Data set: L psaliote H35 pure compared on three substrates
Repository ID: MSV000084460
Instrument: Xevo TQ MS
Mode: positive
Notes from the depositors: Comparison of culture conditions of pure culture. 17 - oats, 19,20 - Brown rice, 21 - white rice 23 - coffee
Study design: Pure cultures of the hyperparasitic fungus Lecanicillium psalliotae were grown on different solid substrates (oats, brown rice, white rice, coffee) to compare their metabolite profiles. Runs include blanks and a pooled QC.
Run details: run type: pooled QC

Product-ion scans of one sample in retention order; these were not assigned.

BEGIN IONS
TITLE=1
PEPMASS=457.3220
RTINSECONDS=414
415.318 100
416.322 37
419.350 6
417.324 4
418.322 3
95.048 3
400.984 2
END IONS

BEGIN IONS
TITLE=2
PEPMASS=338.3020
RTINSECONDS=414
301.076 100
297.079 60
298.081 53
299.092 27
282.054 27
281.064 23
281.047 21
271.097 18
187.110 17
325.071 16
281.159 16
300.068 14
299.110 14
293.164 12
END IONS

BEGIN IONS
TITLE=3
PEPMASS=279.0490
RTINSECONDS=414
201.047 100
209.149 24
163.153 23
96.086 21
237.127 19
135.120 19
123.117 18
81.069 15
173.095 14
183.081 14
END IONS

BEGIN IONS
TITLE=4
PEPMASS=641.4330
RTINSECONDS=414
248.094 100
377.321 68
268.104 25
136.060 22
249.095 10
395.335 9
606.361 9
251.130 9
264.091 8
293.226 7
281.046 7
287.205 6
266.099 6
252.185 6
END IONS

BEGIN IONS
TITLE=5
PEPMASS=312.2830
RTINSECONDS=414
145.101 100
251.179 60
195.072 58
268.985 52
117.084 51
139.041 50
123.118 49
243.197 49
267.003 43
270.283 42
173.095 37
241.199 36
124.090 35
281.162 35
END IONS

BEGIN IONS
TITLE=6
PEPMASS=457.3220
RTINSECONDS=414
415.318 100
416.318 43
400.980 16
419.356 15
419.336 13
416.340 13
454.691 12
238.078 8
346.196 7
151.111 5
200.103 5
417.307 4
419.370 4
398.293 4
END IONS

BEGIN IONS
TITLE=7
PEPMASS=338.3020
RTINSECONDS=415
281.051 100
301.076 50
297.077 46
298.081 31
303.298 16
282.057 15
283.059 14
323.082 13
298.189 13
255.066 12
277.178 10
211.147 9
95.085 9
299.085 9
END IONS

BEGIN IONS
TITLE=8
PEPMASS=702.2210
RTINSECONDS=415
355.071 100
341.019 42
281.052 35
356.071 34
429.088 26
266.999 23
357.069 19
342.017 14
223.065 14
371.103 11
207.032 11
430.090 10
282.052 9
343.016 8
END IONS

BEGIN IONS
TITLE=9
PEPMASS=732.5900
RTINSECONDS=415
732.579 100
470.348 8
498.380 5
471.352 2
452.339 2
499.384 2
480.367 2
236.148 1
481.371 1
472.354 1
END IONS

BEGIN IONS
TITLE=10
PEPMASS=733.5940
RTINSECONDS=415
470.347 100
498.379 59
471.352 35
452.338 31
480.366 27
499.383 18
236.148 17
472.360 11
END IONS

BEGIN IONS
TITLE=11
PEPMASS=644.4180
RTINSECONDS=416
377.321 100
268.105 97
136.062 58
378.325 27
269.108 12
293.226 11
644.419 10
251.179 9
253.197 7
137.064 5
252.184 3
125.128 2
270.109 2
283.243 2
END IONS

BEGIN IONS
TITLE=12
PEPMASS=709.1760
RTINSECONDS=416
709.170 100
707.560 13
679.466 5
707.491 5
707.171 5
445.336 4
358.062 3
670.496 3
497.371 3
648.455 3
345.007 2
614.469 2
690.564 2
445.354 2
END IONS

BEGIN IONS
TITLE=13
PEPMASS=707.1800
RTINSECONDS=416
707.170 100
357.063 12
444.333 11
446.351 10
665.400 7
270.076 7
498.372 7
356.071 6
358.066 5
705.522 5
359.077 4
130.088 3
360.069 3
345.025 3
END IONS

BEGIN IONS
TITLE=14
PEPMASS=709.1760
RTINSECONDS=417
709.171 100
707.563 45
707.480 21
253.246 10
693.462 9
358.081 8
315.095 8
375.309 8
707.157 8
684.523 8
446.347 7
516.787 7
444.337 7
271.072 7
END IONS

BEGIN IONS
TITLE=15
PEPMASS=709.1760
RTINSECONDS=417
707.503 100
707.559 92
257.041 56
684.520 36
419.320 33
670.475 32
679.494 29
217.135 28
658.487 25
215.098 24
693.447 24
302.098 24
316.176 23
671.369 23
END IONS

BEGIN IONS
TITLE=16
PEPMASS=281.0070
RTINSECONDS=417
202.052 100
262.085 60
131.082 49
227.183 49
95.079 47
265.245 43
187.149 42
125.103 31
161.135 28
181.096 27
257.064 27
223.059 26
195.181 26
201.045 26
END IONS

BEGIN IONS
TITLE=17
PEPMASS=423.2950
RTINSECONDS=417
165.092 100
205.123 35
203.183 15
203.106 11
365.286 9
391.292 8
217.122 7
147.117 6
231.138 6
189.164 6
375.302 5
166.097 5
245.228 5
253.191 5
END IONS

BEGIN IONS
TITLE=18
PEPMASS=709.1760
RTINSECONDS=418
707.490 100
541.091 98
707.545 94
489.079 76
608.381 58
693.439 58
305.178 55
600.434 55
467.350 53
471.546 52
236.146 52
311.203 51
355.061 49
303.215 48
END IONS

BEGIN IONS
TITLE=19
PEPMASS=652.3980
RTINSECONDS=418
276.085 100
377.319 72
378.325 25
234.075 18
293.228 13
277.087 12
253.196 8
610.384 7
251.178 7
611.385 6
216.062 3
294.227 3
252.189 3
278.096 3
END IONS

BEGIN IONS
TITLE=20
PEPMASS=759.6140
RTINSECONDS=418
498.378 100
496.367 80
184.073 47
499.381 38
478.352 25
497.364 23
480.368 22
236.147 19
481.373 9
479.359 7
236.157 7
END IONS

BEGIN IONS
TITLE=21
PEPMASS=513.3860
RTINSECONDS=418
202.087 100
160.076 30
175.086 23
176.071 21
193.097 20
203.089 13
219.113 12
471.394 8
497.411 5
496.381 5
174.055 4
457.289 3
472.397 2
177.074 2
END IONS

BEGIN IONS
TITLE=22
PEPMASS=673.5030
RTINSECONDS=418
673.500 100
377.321 31
378.321 8
337.234 6
293.229 3
253.193 2
338.240 2
251.183 2
283.248 1
238.170 1
297.260 1
459.288 1
300.125 1
213.165 1
END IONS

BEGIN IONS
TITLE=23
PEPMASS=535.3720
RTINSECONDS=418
145.063 100
146.077 45
493.327 41
493.374 35
494.396 34
279.168 34
496.311 33
493.406 31
367.079 29
493.349 26
END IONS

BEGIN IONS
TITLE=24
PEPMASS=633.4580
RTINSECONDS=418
377.322 100
633.454 52
378.321 25
592.143 14
293.219 11
253.192 9
379.330 8
251.176 8
337.274 7
284.250 6
293.235 5
149.129 4
177.167 3
307.243 3
END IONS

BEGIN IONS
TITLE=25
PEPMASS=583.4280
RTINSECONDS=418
583.427 100
277.154 61
565.429 47
534.408 31
208.096 29
543.376 27
175.066 27
281.193 24
533.411 22
567.434 20
249.159 20
371.224 19
567.348 18
492.041 17
END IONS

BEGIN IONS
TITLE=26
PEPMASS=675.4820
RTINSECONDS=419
377.322 100
378.320 44
675.486 14
293.225 13
254.195 9
337.236 8
673.494 8
637.432 7
297.257 5
253.188 4
251.173 4
673.522 4
300.127 4
562.417 4
END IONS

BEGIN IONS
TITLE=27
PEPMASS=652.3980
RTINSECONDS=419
276.085 100
377.320 72
378.326 20
652.399 14
277.084 9
623.433 8
293.225 8
278.099 8
234.075 8
251.180 6
253.193 6
611.394 6
610.387 5
234.065 4
END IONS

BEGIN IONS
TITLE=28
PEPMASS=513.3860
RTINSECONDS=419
202.087 100
160.076 37
203.089 17
176.072 10
219.112 10
175.086 7
471.400 5
193.097 4
471.377 3
496.383 2
END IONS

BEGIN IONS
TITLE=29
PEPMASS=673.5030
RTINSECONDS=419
673.498 100
377.321 15
378.326 3
338.241 2
393.260 1
293.232 1
375.305 1
253.197 1
337.239 1
321.259 1
254.191 1
635.439 1
257.150 1
251.178 1
END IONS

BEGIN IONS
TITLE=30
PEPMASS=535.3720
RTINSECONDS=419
145.066 100
146.068 36
278.165 28
277.160 14
183.074 5
235.103 4
115.054 3
196.087 3
236.115 3
279.134 3
147.075 3
279.172 3
209.101 2
172.091 2
END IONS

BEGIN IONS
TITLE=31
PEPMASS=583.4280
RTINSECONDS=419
583.431 100
543.320 9
327.207 8
470.262 8
265.159 8
145.066 6
308.223 6
295.160 6
221.129 6
309.186 6
565.427 5
181.061 5
372.230 5
310.187 5
END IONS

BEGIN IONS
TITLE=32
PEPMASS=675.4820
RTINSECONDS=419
637.439 100
377.311 38
377.327 25
378.324 18
673.492 14
253.199 9
673.519 8
393.260 7
252.191 7
379.372 7
173.100 7
564.420 7
393.316 6
394.264 6
END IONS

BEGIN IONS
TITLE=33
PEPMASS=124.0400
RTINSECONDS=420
81.045 100
83.060 64
END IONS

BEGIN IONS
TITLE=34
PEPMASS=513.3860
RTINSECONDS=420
202.088 100
160.076 48
457.289 37
175.091 25
203.086 19
176.073 16
174.055 14
219.119 12
458.294 9
413.277 7
475.315 7
471.385 7
193.097 7
497.375 6
END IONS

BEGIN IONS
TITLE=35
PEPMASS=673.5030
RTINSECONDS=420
673.503 100
377.326 11
377.313 5
378.335 3
254.192 2
107.084 2
442.240 2
539.702 1
337.232 1
251.113 1
81.070 1
656.485 1
192.071 1
301.293 1
END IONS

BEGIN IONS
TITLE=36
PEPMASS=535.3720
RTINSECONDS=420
145.066 100
146.069 46
278.162 27
277.159 17
279.165 6
236.118 6
147.071 5
183.081 4
117.069 3
259.150 3
250.130 3
260.158 2
184.081 2
195.077 2
END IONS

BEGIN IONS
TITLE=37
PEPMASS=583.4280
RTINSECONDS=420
583.424 100
249.160 76
277.164 45
395.071 45
203.078 34
566.483 28
324.288 27
177.108 26
306.290 25
145.071 24
277.142 23
274.120 23
565.407 22
295.170 20
END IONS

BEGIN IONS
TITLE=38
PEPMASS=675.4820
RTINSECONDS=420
637.443 100
377.323 12
673.508 11
675.472 9
645.446 5
538.315 3
633.428 3
378.316 3
203.083 2
324.253 2
250.134 2
635.414 2
END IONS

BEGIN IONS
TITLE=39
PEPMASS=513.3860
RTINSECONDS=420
457.289 100
401.225 85
458.288 35
191.080 29
202.091 27
469.337 25
218.088 22
219.106 22
174.044 21
174.058 19
475.316 19
402.233 18
144.084 18
473.303 17
END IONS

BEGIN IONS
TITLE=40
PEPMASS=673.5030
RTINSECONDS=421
673.504 100
377.327 8
377.308 8
307.244 4
613.473 3
389.181 3
635.431 3
378.321 2
284.234 2
220.120 2
157.094 2
125.131 1
379.321 1
268.112 1
END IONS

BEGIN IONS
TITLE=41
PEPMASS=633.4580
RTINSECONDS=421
633.455 100
243.208 21
261.227 18
592.414 13
615.496 12
337.280 12
574.419 10
557.320 10
591.418 10
526.431 10
147.068 9
279.236 9
616.490 8
528.383 8
END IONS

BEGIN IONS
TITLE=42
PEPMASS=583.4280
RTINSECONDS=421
303.255 100
307.122 76
417.256 75
554.285 71
565.421 60
249.127 57
371.226 57
476.009 57
244.089 53
568.386 52
267.171 46
289.154 43
368.105 42
551.400 42
END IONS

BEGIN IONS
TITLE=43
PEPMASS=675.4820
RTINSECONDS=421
637.446 100
635.452 15
636.429 12
377.323 12
673.496 11
635.419 11
378.317 9
221.089 5
592.379 5
131.088 5
337.274 5
251.178 4
394.261 4
197.102 4
END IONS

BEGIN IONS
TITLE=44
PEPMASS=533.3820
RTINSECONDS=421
145.066 100
277.158 27
146.070 11
278.163 8
183.081 3
117.071 3
249.129 3
235.112 2
END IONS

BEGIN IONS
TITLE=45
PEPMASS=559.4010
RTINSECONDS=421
145.066 100
277.162 45
519.349 11
146.069 8
520.344 7
278.159 6
279.174 6
249.129 5
427.327 4
393.312 4
183.074 3
197.099 3
131.086 3
159.086 3
END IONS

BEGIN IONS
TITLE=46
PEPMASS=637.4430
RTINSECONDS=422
637.447 100
607.436 27
557.399 26
589.427 21
309.186 17
277.157 12
608.440 12
590.433 8
255.175 8
145.060 7
529.407 7
540.395 6
310.185 6
539.397 6
END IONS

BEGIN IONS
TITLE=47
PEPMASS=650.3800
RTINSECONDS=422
274.070 100
377.318 99
276.083 80
378.322 33
313.220 23
251.176 21
293.222 11
295.234 11
253.198 10
650.383 8
311.266 7
317.214 7
253.212 6
252.185 6
END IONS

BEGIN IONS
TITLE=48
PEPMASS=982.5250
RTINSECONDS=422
606.157 100
355.069 31
607.159 29
266.999 10
356.073 10
492.089 10
341.010 9
281.061 6
608.169 6
281.045 5
429.088 5
342.016 5
341.031 5
282.050 5
END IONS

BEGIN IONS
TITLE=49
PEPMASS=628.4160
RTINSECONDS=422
377.319 100
136.062 57
378.323 37
252.108 33
351.251 18
293.221 16
355.069 14
628.417 12
251.181 10
253.198 8
281.053 6
266.997 5
137.064 5
293.243 5
END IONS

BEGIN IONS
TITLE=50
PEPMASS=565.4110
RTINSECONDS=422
377.321 100
565.413 48
367.087 25
378.326 22
190.048 22
293.234 14
291.172 14
253.197 13
313.264 12
460.946 12
549.408 12
476.007 11
534.514 11
371.073 10
END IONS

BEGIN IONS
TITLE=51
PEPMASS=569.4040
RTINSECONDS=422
371.224 100
379.337 66
497.355 56
375.048 54
163.079 51
133.082 47
495.347 46
291.183 44
551.409 43
443.302 42
375.313 42
249.160 41
270.117 41
368.358 40
END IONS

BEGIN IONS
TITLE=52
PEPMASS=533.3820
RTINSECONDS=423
495.351 100
145.064 54
533.389 37
463.318 31
277.158 25
281.052 18
493.330 17
146.070 15
206.066 12
146.060 10
262.247 10
278.167 8
184.133 7
168.101 7
END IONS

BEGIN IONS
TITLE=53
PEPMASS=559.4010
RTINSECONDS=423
145.065 100
559.403 36
519.340 27
277.160 22
521.362 14
278.163 12
221.097 8
168.103 8
146.069 8
280.193 7
133.101 6
520.334 6
523.440 6
234.125 5
END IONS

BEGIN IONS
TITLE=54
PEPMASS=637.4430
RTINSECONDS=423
637.439 100
607.432 85
589.423 83
277.159 48
309.187 46
293.159 45
595.425 43
251.169 32
211.082 31
415.043 30
558.395 27
377.334 26
221.089 26
475.012 25
END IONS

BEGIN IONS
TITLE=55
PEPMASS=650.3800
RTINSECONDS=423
276.084 100
377.320 67
378.322 20
277.090 11
253.196 6
611.434 5
313.222 5
279.211 5
251.180 5
297.258 4
107.085 3
293.221 3
294.233 3
283.240 3
END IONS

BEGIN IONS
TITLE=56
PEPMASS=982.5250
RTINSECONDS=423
355.070 100
606.156 72
341.021 49
281.052 43
266.996 29
357.079 20
607.162 14
429.086 14
342.022 12
608.177 12
371.101 8
207.035 8
607.221 6
208.033 6
END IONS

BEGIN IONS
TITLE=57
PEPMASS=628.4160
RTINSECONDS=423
377.320 100
136.062 53
252.110 25
378.325 22
293.222 14
351.251 12
628.423 11
253.191 9
379.323 7
355.079 5
337.241 5
253.106 4
251.182 4
252.187 4
END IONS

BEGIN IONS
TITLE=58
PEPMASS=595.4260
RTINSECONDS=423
595.428 100
281.046 72
237.078 46
556.426 32
296.085 28
115.059 27
580.522 18
310.141 18
327.099 17
567.327 16
532.359 15
565.406 15
563.390 14
339.240 14
END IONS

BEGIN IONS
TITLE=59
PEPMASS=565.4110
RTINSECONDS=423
367.080 100
377.319 84
378.317 70
546.486 66
395.080 60
324.056 30
460.951 30
396.077 30
549.027 29
368.083 25
190.051 24
185.131 23
529.501 19
172.095 18
END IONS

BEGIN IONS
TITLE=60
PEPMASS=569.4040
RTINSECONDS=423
372.219 100
368.095 85
426.228 40
551.011 37
499.341 33
221.129 33
221.085 32
312.102 31
465.183 30
177.107 29
543.433 28
238.079 28
369.071 28
553.491 27
END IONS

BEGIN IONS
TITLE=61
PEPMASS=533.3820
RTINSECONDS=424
495.345 100
463.314 25
145.066 16
533.377 13
277.148 9
492.353 7
296.200 6
494.371 5
107.090 5
279.181 4
514.476 4
277.167 4
187.093 4
408.783 4
END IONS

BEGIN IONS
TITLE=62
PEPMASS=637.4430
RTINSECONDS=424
637.451 100
589.462 41
279.212 40
277.162 38
310.181 30
396.389 29
377.323 27
414.290 27
327.195 24
147.065 22
400.974 22
95.085 21
149.053 20
597.445 20
END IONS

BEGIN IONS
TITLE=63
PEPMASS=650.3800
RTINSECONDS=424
276.084 100
377.321 77
378.321 13
251.178 10
277.086 10
293.233 9
234.074 7
216.059 5
252.184 5
293.222 4
253.186 4
610.381 4
295.216 4
307.248 4
END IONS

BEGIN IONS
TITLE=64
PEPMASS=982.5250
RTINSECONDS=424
606.160 100
355.069 66
341.015 33
607.159 22
356.065 17
281.048 17
267.001 15
343.017 14
429.089 11
430.078 10
605.208 8
357.064 8
342.012 7
608.156 6
END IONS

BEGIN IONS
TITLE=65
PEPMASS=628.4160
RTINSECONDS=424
377.323 100
136.061 62
628.411 35
378.321 33
351.254 29
293.221 14
251.175 13
252.088 10
415.248 9
253.120 8
251.275 7
611.476 7
337.230 7
252.109 6
END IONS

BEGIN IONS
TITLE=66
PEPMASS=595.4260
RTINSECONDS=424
595.419 100
430.282 24
277.163 22
222.085 18
412.244 17
315.195 17
576.504 12
441.202 12
319.217 11
325.276 11
555.382 11
578.438 10
147.073 10
415.039 9
END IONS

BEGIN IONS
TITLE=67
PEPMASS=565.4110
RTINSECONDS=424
367.083 100
368.081 26
523.340 21
395.075 21
186.059 15
460.950 14
461.940 12
396.083 11
154.047 9
369.092 9
281.261 8
525.367 8
172.101 8
441.805 8
END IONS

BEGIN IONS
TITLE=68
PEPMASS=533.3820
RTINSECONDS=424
495.345 100
463.314 28
145.070 24
254.102 11
494.385 10
494.362 10
147.073 9
278.112 7
277.154 7
277.171 7
252.111 7
495.287 7
141.057 7
162.129 7
END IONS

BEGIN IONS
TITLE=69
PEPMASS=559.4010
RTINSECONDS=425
145.067 100
203.176 38
400.980 35
474.982 34
515.295 25
209.146 24
207.116 23
431.202 23
93.072 22
531.310 21
348.278 21
291.272 20
69.069 20
519.413 18
END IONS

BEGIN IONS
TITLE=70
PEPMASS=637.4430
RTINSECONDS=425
309.182 100
597.448 98
621.481 95
186.060 89
535.972 82
249.170 72
267.178 67
375.178 64
263.058 63
171.077 62
515.249 59
185.057 58
195.129 58
277.159 58
END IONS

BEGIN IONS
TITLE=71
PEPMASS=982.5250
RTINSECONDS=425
606.153 100
355.067 52
607.163 28
341.019 19
281.054 13
356.072 13
266.999 10
357.069 10
342.021 6
608.157 6
282.054 6
608.181 4
341.036 4
429.084 4
END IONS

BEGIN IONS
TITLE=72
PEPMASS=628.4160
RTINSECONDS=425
252.082 100
377.324 69
351.244 44
293.212 43
251.075 41
335.266 39
178.057 39
151.074 24
133.089 22
223.152 21
235.054 20
613.466 20
378.331 20
415.260 19
END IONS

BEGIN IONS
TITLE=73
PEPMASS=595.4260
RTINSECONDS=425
595.432 100
281.052 15
222.083 10
237.081 9
418.310 5
235.154 5
159.084 5
455.362 4
415.042 4
538.446 4
284.210 4
160.087 4
459.440 4
249.160 4
END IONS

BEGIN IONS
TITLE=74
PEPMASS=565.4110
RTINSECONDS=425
565.408 100
367.083 71
395.072 46
310.273 23
339.081 23
523.352 21
549.015 21
460.951 18
526.341 15
415.031 15
185.100 14
285.181 13
221.102 13
291.174 13
END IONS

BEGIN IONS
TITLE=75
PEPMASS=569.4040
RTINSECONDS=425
313.178 100
554.413 45
530.421 41
133.085 41
261.121 38
529.389 37
91.053 36
89.062 36
265.163 32
343.249 32
531.337 31
415.029 26
416.353 25
282.065 25
END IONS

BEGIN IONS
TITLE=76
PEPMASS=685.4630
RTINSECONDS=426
667.447 100
668.451 49
331.164 15
377.322 14
598.388 13
669.452 13
599.393 5
568.376 4
332.165 3
378.322 3
685.459 3
639.499 3
543.328 3
253.191 2
END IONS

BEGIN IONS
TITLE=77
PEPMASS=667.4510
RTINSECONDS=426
667.448 100
331.164 30
377.316 22
313.223 18
598.391 17
543.327 8
568.381 7
387.263 7
314.222 5
599.380 4
544.331 4
599.416 3
295.212 3
329.152 3
END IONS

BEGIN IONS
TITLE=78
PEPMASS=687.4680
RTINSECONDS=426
668.448 100
669.455 38
599.393 15
639.500 12
332.172 10
687.468 10
331.166 8
248.086 7
377.319 7
670.440 7
640.499 6
378.325 6
544.319 5
667.439 5
END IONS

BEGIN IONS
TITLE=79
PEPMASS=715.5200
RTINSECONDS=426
715.512 100
655.492 5
674.459 4
673.482 4
673.450 3
700.568 3
379.238 2
379.253 2
173.130 1
675.481 1
400.994 1
698.495 1
394.298 1
657.495 1
END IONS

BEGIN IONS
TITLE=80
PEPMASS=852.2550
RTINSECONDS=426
355.070 100
356.071 51
281.050 48
342.019 26
277.201 23
327.977 23
223.061 22
429.097 21
282.056 20
477.190 19
341.024 17
342.194 16
616.495 15
835.497 13
END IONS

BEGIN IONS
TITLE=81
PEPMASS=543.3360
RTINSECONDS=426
543.344 100
169.049 62
497.408 56
204.067 55
176.068 41
498.405 37
377.320 23
525.419 22
417.209 21
251.175 18
499.410 17
376.305 17
261.162 17
515.410 15
END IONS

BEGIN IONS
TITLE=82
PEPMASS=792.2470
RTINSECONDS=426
355.068 100
237.080 30
281.052 30
356.069 23
341.019 22
357.065 17
429.085 17
282.054 10
266.996 10
238.079 8
343.017 8
341.005 7
342.024 7
430.086 6
END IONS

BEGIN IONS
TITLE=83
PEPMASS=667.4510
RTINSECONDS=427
667.444 100
313.221 36
331.167 34
598.389 23
377.329 15
543.323 13
599.399 10
377.311 9
650.440 9
454.316 9
650.412 8
649.445 7
649.492 7
568.368 7
END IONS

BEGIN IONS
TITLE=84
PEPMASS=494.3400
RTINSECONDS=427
238.178 100
107.087 83
283.164 68
133.089 64
175.088 57
89.062 51
476.372 46
201.082 45
274.141 37
424.283 34
238.163 33
260.131 32
369.216 30
478.375 29
END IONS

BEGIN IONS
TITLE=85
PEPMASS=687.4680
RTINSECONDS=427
668.448 100
669.457 48
687.462 48
639.496 37
331.165 23
248.089 16
599.394 15
378.325 13
640.497 12
377.325 12
670.470 11
332.168 8
136.060 8
569.378 5
END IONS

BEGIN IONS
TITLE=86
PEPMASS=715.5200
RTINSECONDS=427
715.511 100
683.495 4
655.478 4
379.249 3
435.280 3
674.474 2
673.455 2
673.501 2
610.999 1
652.497 1
575.498 1
340.109 1
406.307 1
341.020 1
END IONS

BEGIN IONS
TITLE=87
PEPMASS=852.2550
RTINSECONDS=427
355.070 100
341.014 80
281.055 64
429.079 53
400.977 49
706.525 47
357.074 45
415.036 45
377.318 35
343.014 32
223.070 30
430.088 30
489.060 29
836.561 28
END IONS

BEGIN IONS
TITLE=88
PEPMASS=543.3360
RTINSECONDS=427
497.407 100
204.064 64
176.071 57
376.313 26
498.411 25
169.048 24
175.087 22
160.076 22
499.428 21
525.400 19
249.160 17
515.425 16
419.220 15
526.412 15
END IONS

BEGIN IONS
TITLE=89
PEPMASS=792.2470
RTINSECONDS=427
355.068 100
237.079 47
281.051 41
356.069 39
341.014 39
429.095 33
357.066 26
266.996 17
207.030 17
343.020 14
238.080 14
371.099 13
777.484 10
415.040 10
END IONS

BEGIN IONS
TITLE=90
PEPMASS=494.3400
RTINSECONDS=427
175.088 100
133.086 34
494.347 32
89.056 27
424.295 26
480.380 26
283.186 25
169.100 20
457.143 18
146.064 15
411.319 14
281.233 12
260.139 11
259.237 11
END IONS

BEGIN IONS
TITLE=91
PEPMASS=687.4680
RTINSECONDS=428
687.461 100
668.451 71
377.323 49
639.494 42
136.062 33
669.458 27
248.099 16
378.328 14
640.497 13
310.116 12
331.169 12
248.087 10
640.517 9
642.416 9
END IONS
